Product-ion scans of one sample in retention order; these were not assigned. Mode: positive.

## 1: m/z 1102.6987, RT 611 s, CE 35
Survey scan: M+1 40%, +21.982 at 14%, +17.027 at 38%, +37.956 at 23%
357.316|52, 391.175|55, 485.289|166, 486.216|127, 487.245|75, 505.195|94, 607.223|140, 608.359|142, 647.201|137, 648.306|394, 665.213|1000, 666.325|894, 835.305|50, 892.502|118, 893.358|62, 1043.711|116, 1044.446|332, 1084.493|485

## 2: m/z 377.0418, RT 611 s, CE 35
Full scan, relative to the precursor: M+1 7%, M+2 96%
307.988|887, 308.980|1000

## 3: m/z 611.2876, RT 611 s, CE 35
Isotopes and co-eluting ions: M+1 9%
195.134|176, 196.222|80, 236.158|80, 237.155|52, 365.239|63, 366.248|141, 368.173|73, 369.263|88, 397.243|469, 398.209|969, 399.248|165, 436.204|62, 437.223|111, 448.186|443, 449.195|1000, 450.265|177, 578.235|354, 579.259|83

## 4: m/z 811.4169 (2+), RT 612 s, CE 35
666.074|289, 680.017|994, 680.917|216, 722.337|134, 723.009|227, 727.742|102, 736.311|742, 736.995|1000, 787.808|122, 788.420|196, 793.126|86, 793.950|86, 1065.383|117, 1066.402|79, 1164.421|278, 1165.464|243, 1221.433|179, 1222.454|143

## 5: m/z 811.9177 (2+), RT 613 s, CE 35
666.522|253, 680.188|650, 680.943|340, 722.753|178, 723.505|90, 728.019|80, 736.747|1000, 737.435|542, 788.531|218, 793.765|130, 995.455|75, 1065.460|62, 1066.529|105, 1164.545|137, 1165.486|230, 1166.466|121, 1222.506|141, 1223.502|61

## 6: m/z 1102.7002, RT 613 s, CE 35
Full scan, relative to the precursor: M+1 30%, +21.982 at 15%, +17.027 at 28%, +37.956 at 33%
339.151|68, 485.463|118, 486.198|217, 487.213|54, 515.249|41, 608.414|78, 633.168|63, 647.362|134, 648.371|190, 665.223|442, 666.298|1000, 834.914|57, 891.897|64, 892.898|96, 971.383|40, 1044.281|324, 1084.536|273, 1085.165|44

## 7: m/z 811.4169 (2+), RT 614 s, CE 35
665.797|144, 666.516|168, 680.065|719, 680.945|150, 722.642|212, 727.642|54, 736.588|1000, 737.425|176, 788.076|172, 793.180|93, 794.072|64, 994.390|54, 1065.468|106, 1066.458|69, 1164.495|197, 1165.514|156, 1221.515|114, 1222.544|78

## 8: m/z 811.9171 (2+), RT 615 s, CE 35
666.245|219, 666.920|80, 680.171|625, 680.954|300, 722.984|234, 727.982|77, 736.795|1000, 737.499|474, 788.478|218, 794.036|93, 1065.552|69, 1066.463|86, 1164.637|142, 1165.514|208, 1166.440|90, 1221.420|55, 1222.536|139, 1223.523|67

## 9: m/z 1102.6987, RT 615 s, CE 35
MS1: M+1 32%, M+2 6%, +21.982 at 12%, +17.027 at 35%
339.276|65, 485.300|175, 486.171|115, 487.232|57, 505.039|42, 607.194|76, 608.327|61, 647.204|150, 648.169|250, 665.212|628, 666.311|1000, 860.362|41, 892.516|62, 893.350|72, 989.378|74, 1044.385|404, 1074.453|60, 1084.463|309

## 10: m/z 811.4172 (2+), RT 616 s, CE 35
666.076|231, 666.944|58, 679.756|327, 680.428|456, 722.292|70, 722.998|118, 727.704|62, 736.608|1000, 737.438|178, 788.092|141, 793.453|73, 1065.397|86, 1066.372|54, 1164.451|193, 1165.478|150, 1166.566|54, 1221.522|88, 1222.556|89

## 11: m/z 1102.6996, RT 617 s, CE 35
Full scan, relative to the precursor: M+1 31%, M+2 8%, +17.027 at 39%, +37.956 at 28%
339.083|74, 391.221|51, 485.382|141, 486.262|165, 504.269|55, 607.251|59, 608.312|144, 647.283|205, 648.341|250, 665.247|687, 666.337|1000, 746.398|50, 892.210|103, 893.358|114, 971.220|98, 1043.624|73, 1044.275|275, 1084.534|373

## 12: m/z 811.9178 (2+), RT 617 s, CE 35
666.231|211, 666.981|94, 679.917|218, 680.536|608, 681.455|66, 722.810|145, 723.447|68, 728.122|91, 736.789|1000, 737.513|397, 788.534|193, 794.074|74, 1065.379|67, 1066.394|94, 1164.640|135, 1165.544|238, 1166.464|77, 1222.509|127

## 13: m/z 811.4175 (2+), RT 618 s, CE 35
666.104|260, 679.847|401, 680.520|447, 722.361|102, 723.077|105, 727.641|68, 736.556|1000, 737.398|225, 788.042|154, 789.054|51, 793.547|79, 994.407|47, 1065.394|98, 1066.401|56, 1164.463|189, 1165.504|137, 1221.505|108, 1222.460|78

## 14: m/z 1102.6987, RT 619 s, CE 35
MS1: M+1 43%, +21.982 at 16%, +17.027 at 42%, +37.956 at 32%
339.136|76, 485.256|89, 486.256|169, 504.136|42, 514.173|45, 607.270|61, 608.426|108, 633.253|49, 647.583|280, 648.463|157, 665.263|716, 666.295|1000, 835.277|51, 892.386|111, 893.472|110, 971.442|50, 1044.406|219, 1084.587|329

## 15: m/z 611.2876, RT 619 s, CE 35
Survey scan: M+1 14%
195.194|173, 196.188|83, 236.184|66, 365.271|59, 366.211|158, 368.204|67, 369.139|108, 397.262|427, 398.262|965, 399.303|148, 436.128|70, 437.182|149, 448.194|421, 449.182|1000, 450.190|189, 578.245|316, 579.199|76, 593.154|46

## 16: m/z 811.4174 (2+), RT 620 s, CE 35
666.130|349, 680.051|980, 680.935|225, 722.328|149, 723.071|174, 727.667|84, 736.239|635, 737.011|1000, 788.090|253, 793.220|117, 793.986|65, 994.400|80, 1065.377|114, 1066.403|119, 1164.444|290, 1165.476|229, 1221.471|131, 1222.537|120

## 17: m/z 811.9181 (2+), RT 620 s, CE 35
666.183|203, 667.009|128, 680.250|726, 681.028|251, 722.764|178, 723.549|96, 728.515|61, 736.771|1000, 737.510|408, 788.488|218, 793.639|104, 1065.482|55, 1066.454|98, 1164.482|99, 1165.500|225, 1166.483|91, 1222.484|145, 1223.490|65

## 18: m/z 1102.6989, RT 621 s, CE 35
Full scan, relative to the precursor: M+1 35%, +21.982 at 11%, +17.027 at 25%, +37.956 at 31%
339.227|114, 485.357|172, 486.280|126, 487.263|41, 504.239|70, 607.430|101, 608.342|128, 647.264|275, 648.329|346, 665.235|809, 666.306|1000, 834.498|43, 859.591|60, 892.402|75, 893.278|87, 989.382|57, 1044.293|294, 1084.502|307

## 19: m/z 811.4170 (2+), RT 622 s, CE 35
665.771|153, 666.469|228, 680.016|1000, 680.920|211, 722.602|292, 728.102|90, 736.314|743, 736.984|929, 787.818|153, 788.622|139, 793.190|111, 994.366|64, 1065.419|134, 1066.434|102, 1164.497|323, 1165.536|229, 1221.482|155, 1222.502|139

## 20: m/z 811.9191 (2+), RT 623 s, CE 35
666.204|224, 666.992|170, 680.204|675, 680.927|410, 722.965|271, 728.499|70, 736.745|1000, 737.486|702, 788.544|309, 793.693|142, 995.492|59, 1066.386|101, 1067.415|55, 1164.564|117, 1165.492|248, 1166.464|152, 1222.483|125, 1223.548|74

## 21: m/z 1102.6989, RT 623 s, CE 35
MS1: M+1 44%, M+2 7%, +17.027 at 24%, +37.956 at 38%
339.109|93, 485.152|90, 486.250|184, 487.266|61, 504.228|48, 505.223|49, 515.253|58, 608.414|111, 633.133|53, 647.150|136, 648.241|288, 665.272|615, 666.325|1000, 892.586|46, 1043.656|68, 1044.356|223, 1074.407|55, 1084.573|241

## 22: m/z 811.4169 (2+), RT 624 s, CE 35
666.097|240, 666.907|58, 679.755|350, 680.358|400, 681.031|88, 722.653|162, 728.063|74, 736.586|1000, 737.452|155, 787.755|96, 788.556|107, 793.285|53, 994.350|56, 1065.431|86, 1164.531|185, 1165.489|145, 1221.545|112, 1222.525|86

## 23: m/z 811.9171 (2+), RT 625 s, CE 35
666.237|230, 667.025|105, 680.207|602, 680.956|319, 722.762|151, 723.437|130, 728.058|89, 736.773|1000, 737.509|406, 788.543|217, 793.666|113, 1065.451|62, 1066.425|98, 1164.686|139, 1165.521|242, 1166.483|89, 1221.449|62, 1222.485|137

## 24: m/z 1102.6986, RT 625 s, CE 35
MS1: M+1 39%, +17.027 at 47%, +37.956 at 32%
339.149|60, 485.361|234, 486.294|159, 607.223|72, 608.124|116, 632.213|59, 647.269|248, 648.319|232, 665.164|771, 666.274|1000, 835.280|77, 891.517|60, 892.448|62, 893.421|71, 1043.629|69, 1044.454|384, 1083.602|81, 1084.638|517

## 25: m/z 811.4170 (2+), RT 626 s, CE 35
665.825|161, 666.520|261, 680.062|989, 680.826|169, 722.639|273, 723.481|62, 727.651|71, 736.275|632, 736.963|1000, 787.738|108, 788.381|151, 994.363|63, 1065.428|146, 1066.357|104, 1164.425|290, 1165.440|206, 1221.459|120, 1222.493|137

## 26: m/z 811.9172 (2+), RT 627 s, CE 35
666.307|250, 667.090|85, 680.204|566, 680.964|305, 722.782|145, 723.554|83, 728.094|80, 736.445|201, 737.070|1000, 737.902|86, 788.582|195, 793.691|93, 1066.412|92, 1164.460|90, 1165.476|223, 1166.440|88, 1221.582|60, 1222.497|111

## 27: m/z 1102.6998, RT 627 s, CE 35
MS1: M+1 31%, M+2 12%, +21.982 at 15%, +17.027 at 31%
339.160|49, 340.233|51, 422.016|39, 485.325|127, 486.270|165, 504.145|68, 514.356|42, 599.512|55, 607.361|109, 608.296|97, 647.293|265, 648.309|298, 665.261|903, 666.310|1000, 746.074|50, 971.530|65, 1044.295|352, 1084.478|355

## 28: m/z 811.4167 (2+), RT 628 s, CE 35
665.790|84, 666.449|166, 680.063|664, 680.985|131, 722.387|111, 723.094|113, 727.740|57, 736.583|1000, 737.471|152, 788.147|153, 793.121|71, 1065.394|90, 1066.363|78, 1164.483|183, 1165.503|142, 1166.446|52, 1221.528|105, 1222.494|91

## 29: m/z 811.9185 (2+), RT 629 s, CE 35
666.254|180, 666.990|59, 679.990|208, 680.662|516, 722.798|138, 723.685|46, 728.222|67, 736.870|1000, 737.890|85, 788.443|155, 793.967|69, 1066.482|74, 1164.454|73, 1165.471|207, 1166.505|80, 1221.540|47, 1222.523|100, 1223.522|39

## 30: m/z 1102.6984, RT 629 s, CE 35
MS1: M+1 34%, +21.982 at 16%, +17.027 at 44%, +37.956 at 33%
339.246|68, 485.521|244, 486.301|141, 487.156|118, 504.259|55, 607.588|74, 608.250|123, 647.160|169, 648.324|270, 665.166|752, 666.319|1000, 892.457|68, 893.337|113, 1043.829|92, 1044.522|288, 1074.550|56, 1083.613|65, 1084.518|327

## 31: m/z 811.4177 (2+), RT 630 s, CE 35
666.064|339, 666.968|81, 680.076|1000, 681.013|156, 722.305|105, 722.961|158, 727.602|82, 736.336|701, 736.975|856, 788.162|255, 789.025|65, 793.450|69, 1065.454|118, 1066.329|65, 1164.477|229, 1165.414|209, 1221.470|144, 1222.401|120

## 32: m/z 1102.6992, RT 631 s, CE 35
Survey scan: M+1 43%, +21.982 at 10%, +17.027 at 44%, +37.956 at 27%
339.367|58, 357.135|51, 485.413|199, 486.178|171, 607.287|96, 608.297|101, 647.186|307, 648.301|400, 665.229|842, 666.293|1000, 746.329|64, 834.533|57, 892.429|67, 893.368|111, 971.446|81, 989.507|59, 1044.276|372, 1084.495|422

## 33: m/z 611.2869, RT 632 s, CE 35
195.116|183, 196.055|88, 236.237|92, 237.213|55, 365.151|74, 366.191|133, 368.206|67, 369.152|95, 397.141|468, 398.216|998, 399.286|136, 436.186|47, 437.186|136, 448.203|418, 449.239|1000, 450.174|185, 578.242|388, 579.299|81

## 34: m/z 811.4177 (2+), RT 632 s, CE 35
665.784|156, 666.524|269, 680.054|1000, 680.827|171, 722.639|253, 723.361|85, 727.938|134, 736.425|798, 737.069|924, 788.160|260, 788.951|109, 793.091|90, 1065.353|114, 1066.334|97, 1164.449|259, 1165.456|288, 1221.461|160, 1222.504|177

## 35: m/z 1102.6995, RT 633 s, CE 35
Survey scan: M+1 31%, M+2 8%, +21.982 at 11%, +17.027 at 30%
357.041|81, 391.313|74, 485.416|113, 486.251|118, 487.129|106, 607.227|79, 608.245|116, 647.308|256, 648.323|234, 665.296|793, 666.230|1000, 835.207|57, 875.350|68, 892.415|98, 893.370|106, 1043.546|86, 1044.352|339, 1084.435|339

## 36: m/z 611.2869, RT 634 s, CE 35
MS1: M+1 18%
195.149|146, 196.195|88, 236.183|73, 365.276|66, 366.201|161, 368.229|59, 369.136|92, 397.229|398, 398.220|964, 399.241|110, 436.309|66, 437.153|107, 448.190|426, 449.204|1000, 450.256|146, 578.152|354, 579.199|80, 592.340|47

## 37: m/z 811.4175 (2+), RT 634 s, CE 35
666.093|215, 680.051|668, 680.971|109, 722.647|169, 728.040|58, 736.590|1000, 737.449|159, 787.825|63, 788.507|128, 793.138|76, 793.996|49, 994.387|53, 1065.450|101, 1066.454|53, 1164.488|196, 1165.484|156, 1221.487|116, 1222.470|74

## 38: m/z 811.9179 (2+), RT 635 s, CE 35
665.974|74, 666.619|179, 680.235|619, 681.000|213, 723.302|178, 728.555|54, 736.319|112, 737.014|1000, 737.938|78, 788.523|214, 794.034|106, 1065.519|55, 1066.478|83, 1164.608|113, 1165.489|211, 1166.469|89, 1222.504|114, 1223.476|55

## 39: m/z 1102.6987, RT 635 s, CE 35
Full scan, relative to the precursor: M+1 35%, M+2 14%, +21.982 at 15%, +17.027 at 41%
339.155|62, 485.347|112, 486.330|160, 487.385|99, 607.381|48, 608.355|69, 647.268|184, 648.313|251, 665.247|744, 666.346|1000, 891.789|49, 893.014|68, 971.422|72, 989.383|59, 1043.327|48, 1044.466|286, 1074.379|63, 1084.496|498

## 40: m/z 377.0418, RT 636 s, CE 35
308.008|685, 309.054|1000

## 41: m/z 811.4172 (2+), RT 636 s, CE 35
666.117|239, 666.855|82, 679.788|320, 680.507|562, 722.679|159, 723.553|69, 727.950|104, 736.665|1000, 737.572|165, 788.224|138, 788.912|78, 793.654|67, 1065.468|84, 1066.459|69, 1164.573|159, 1165.513|205, 1221.447|81, 1222.509|118

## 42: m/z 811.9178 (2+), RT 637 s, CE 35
666.256|236, 667.027|92, 680.266|626, 681.020|268, 722.888|177, 723.564|72, 728.530|61, 736.769|1000, 737.522|398, 788.307|158, 789.026|72, 793.521|108, 1065.372|60, 1066.435|97, 1164.487|95, 1165.494|239, 1166.500|77, 1222.549|107

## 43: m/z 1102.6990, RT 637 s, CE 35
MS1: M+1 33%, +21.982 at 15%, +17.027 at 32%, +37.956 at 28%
391.141|48, 485.478|123, 486.238|104, 487.178|74, 504.217|70, 607.088|66, 608.281|126, 647.274|240, 648.360|237, 665.207|607, 666.326|1000, 834.429|49, 835.386|68, 875.000|58, 892.228|160, 893.184|57, 1044.290|382, 1084.610|372

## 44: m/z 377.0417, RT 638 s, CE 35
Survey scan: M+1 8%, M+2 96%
307.925|1000, 309.018|953

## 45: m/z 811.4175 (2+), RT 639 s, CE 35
665.746|137, 666.533|143, 680.030|685, 680.976|117, 722.618|195, 727.660|69, 736.574|1000, 737.446|150, 788.090|168, 793.166|79, 793.988|54, 1065.404|94, 1066.440|57, 1164.465|244, 1165.458|131, 1166.504|48, 1221.470|98, 1222.479|98

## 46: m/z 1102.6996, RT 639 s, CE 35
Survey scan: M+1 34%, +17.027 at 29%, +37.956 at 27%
339.270|125, 485.214|125, 486.313|263, 487.141|63, 504.289|74, 505.352|70, 607.370|120, 608.335|115, 647.370|212, 648.351|233, 665.199|819, 666.337|1000, 746.445|97, 874.639|64, 892.381|155, 893.292|143, 1044.448|331, 1084.403|430

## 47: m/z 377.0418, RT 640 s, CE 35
308.013|829, 308.998|1000

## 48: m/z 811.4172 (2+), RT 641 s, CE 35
666.142|278, 666.996|57, 680.139|703, 681.188|146, 722.673|178, 727.653|60, 736.718|1000, 737.439|267, 788.072|200, 788.869|71, 793.942|54, 1065.395|84, 1066.443|92, 1164.457|177, 1165.503|237, 1166.520|71, 1221.525|73, 1222.435|120

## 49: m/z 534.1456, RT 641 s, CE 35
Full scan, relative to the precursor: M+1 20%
178.111|30, 192.114|29, 196.098|1000, 220.103|50, 238.169|154, 262.142|20, 274.029|21, 292.151|54, 304.175|57, 322.061|34, 340.183|31, 358.060|578, 414.117|125, 516.145|50

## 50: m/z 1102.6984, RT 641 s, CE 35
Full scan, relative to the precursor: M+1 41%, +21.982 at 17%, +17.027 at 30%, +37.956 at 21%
339.163|46, 391.379|87, 485.377|234, 486.420|245, 536.384|54, 607.162|81, 608.253|56, 633.266|84, 647.192|189, 648.284|307, 665.201|832, 666.261|1000, 835.501|51, 860.388|46, 892.240|78, 971.370|91, 1044.472|308, 1084.411|274

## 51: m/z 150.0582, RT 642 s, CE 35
104.123|351, 133.074|1000

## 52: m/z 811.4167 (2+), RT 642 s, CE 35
666.098|230, 666.972|62, 679.790|339, 680.470|415, 722.717|156, 723.427|54, 727.736|64, 736.612|1000, 737.438|184, 787.819|78, 788.597|117, 793.769|117, 1065.405|74, 1066.396|66, 1164.473|175, 1165.458|133, 1221.479|98, 1222.556|89

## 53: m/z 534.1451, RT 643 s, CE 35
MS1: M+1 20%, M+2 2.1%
150.182|51, 178.087|23, 192.133|24, 196.123|1000, 208.185|27, 220.140|71, 238.128|321, 258.238|22, 274.114|50, 292.065|107, 304.250|73, 322.143|40, 340.177|30, 358.168|840, 414.167|163, 516.143|91

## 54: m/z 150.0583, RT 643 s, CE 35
104.095|327, 133.097|1000

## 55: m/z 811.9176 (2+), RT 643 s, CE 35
666.221|263, 666.919|139, 680.175|764, 680.928|434, 723.012|236, 728.003|117, 736.719|1000, 737.431|677, 788.293|152, 788.957|102, 793.681|124, 1066.377|140, 1164.461|115, 1165.460|255, 1166.530|109, 1221.419|68, 1222.522|142, 1223.520|96

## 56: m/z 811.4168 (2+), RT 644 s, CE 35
666.084|231, 667.003|53, 680.024|623, 680.865|126, 722.390|88, 723.067|104, 727.643|54, 736.568|1000, 737.478|183, 787.826|67, 788.455|146, 793.502|92, 1065.345|86, 1066.457|74, 1164.435|158, 1165.446|168, 1221.461|78, 1222.455|95

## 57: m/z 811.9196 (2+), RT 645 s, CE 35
665.841|55, 666.613|292, 680.229|718, 681.007|259, 722.995|230, 727.808|54, 728.527|57, 736.797|1000, 737.485|435, 788.533|230, 793.173|55, 793.854|72, 1066.402|91, 1164.457|98, 1165.493|252, 1166.474|108, 1222.471|138, 1223.491|70

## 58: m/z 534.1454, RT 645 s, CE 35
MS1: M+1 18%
196.168|1000, 208.087|50, 220.087|73, 238.243|122, 262.150|60, 274.210|67, 286.208|34, 291.921|33, 304.328|42, 322.029|77, 358.175|477, 414.037|243, 475.262|20, 489.719|20, 516.040|21, 524.926|32

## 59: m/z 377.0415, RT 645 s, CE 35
307.968|812, 308.987|1000

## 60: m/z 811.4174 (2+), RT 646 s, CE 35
665.893|151, 666.516|124, 679.813|396, 680.473|440, 722.622|166, 727.719|66, 736.556|1000, 737.426|176, 788.127|156, 793.500|91, 994.445|50, 1065.443|106, 1066.445|59, 1164.443|217, 1165.473|146, 1166.505|48, 1221.479|108, 1222.528|88

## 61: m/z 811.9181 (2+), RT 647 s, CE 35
665.895|55, 666.548|163, 680.216|486, 681.019|199, 722.964|174, 727.835|56, 736.927|1000, 737.929|82, 788.423|115, 789.051|54, 793.573|77, 1066.471|71, 1164.622|86, 1165.542|161, 1166.493|77, 1221.651|47, 1222.568|93, 1223.499|44

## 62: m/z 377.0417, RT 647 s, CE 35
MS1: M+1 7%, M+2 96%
307.924|674, 308.938|1000

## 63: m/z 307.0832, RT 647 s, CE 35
144.046|37, 162.067|289, 179.080|1000, 202.010|38, 233.059|201, 244.092|137, 245.084|32, 265.944|89, 269.786|49, 275.771|70, 279.972|169, 290.077|68, 299.234|42

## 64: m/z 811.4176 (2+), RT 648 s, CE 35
666.036|211, 680.035|642, 680.966|114, 722.347|87, 723.134|91, 727.620|69, 736.533|1000, 737.472|158, 788.112|151, 793.617|73, 994.413|40, 1065.358|97, 1066.377|59, 1164.440|214, 1165.482|127, 1166.500|48, 1221.465|95, 1222.465|70

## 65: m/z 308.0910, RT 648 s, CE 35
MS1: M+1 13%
130.156|79, 144.170|36, 162.156|311, 179.133|1000, 202.012|32, 233.079|191, 243.971|110, 245.147|27, 265.934|51, 269.758|26, 275.741|39, 280.055|104, 290.076|60, 291.061|20, 298.707|76

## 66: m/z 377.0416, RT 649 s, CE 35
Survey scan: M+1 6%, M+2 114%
307.954|725, 308.947|1000

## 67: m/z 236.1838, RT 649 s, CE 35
148.074|24, 176.121|315, 179.171|1000, 180.183|269, 190.124|301, 194.976|32, 208.064|45, 218.129|250, 227.188|92

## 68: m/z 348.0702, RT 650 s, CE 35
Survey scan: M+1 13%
119.129|44, 136.070|1000

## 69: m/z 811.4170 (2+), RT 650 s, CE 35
666.073|208, 666.958|44, 680.056|657, 680.967|116, 722.696|153, 723.433|46, 727.629|58, 736.537|1000, 737.413|221, 788.208|150, 793.583|57, 1065.444|79, 1066.434|51, 1164.476|197, 1165.497|145, 1166.522|48, 1221.476|94, 1222.507|66

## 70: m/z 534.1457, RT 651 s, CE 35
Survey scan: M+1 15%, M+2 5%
150.155|56, 178.003|29, 196.073|1000, 208.024|26, 220.053|62, 238.177|219, 274.252|36, 292.147|49, 304.103|53, 322.121|48, 340.190|49, 358.163|830, 414.091|229, 516.008|67

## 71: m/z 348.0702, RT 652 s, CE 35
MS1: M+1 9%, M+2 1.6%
136.108|1000

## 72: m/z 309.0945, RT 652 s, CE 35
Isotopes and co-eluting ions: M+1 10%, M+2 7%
144.059|27, 162.119|259, 179.050|1000, 180.059|50, 233.044|168, 290.107|51

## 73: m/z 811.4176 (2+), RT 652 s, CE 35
665.741|89, 666.399|108, 680.077|606, 681.053|121, 722.370|91, 723.088|142, 727.685|52, 736.540|1000, 737.330|229, 787.873|72, 788.592|141, 793.452|59, 1065.327|71, 1066.427|67, 1164.438|146, 1165.438|137, 1221.481|93, 1222.553|92

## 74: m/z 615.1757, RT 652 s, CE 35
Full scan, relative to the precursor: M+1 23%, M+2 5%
308.140|288, 355.096|210, 356.012|182, 357.045|356, 394.298|151, 411.132|38, 412.446|329, 430.308|221, 448.376|251, 452.670|48, 467.138|41, 468.140|39, 484.994|247, 485.996|300, 561.297|385, 579.438|727, 596.783|274, 597.394|1000

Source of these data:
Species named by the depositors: Spinacia oleracea
Instrument: LTQ-FT (Thermo Fisher Scientific)
Run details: tissue: leaf; cultivar: Wasesaradaakari; treatment: no film; organism: Spinacia oleracea
Accession: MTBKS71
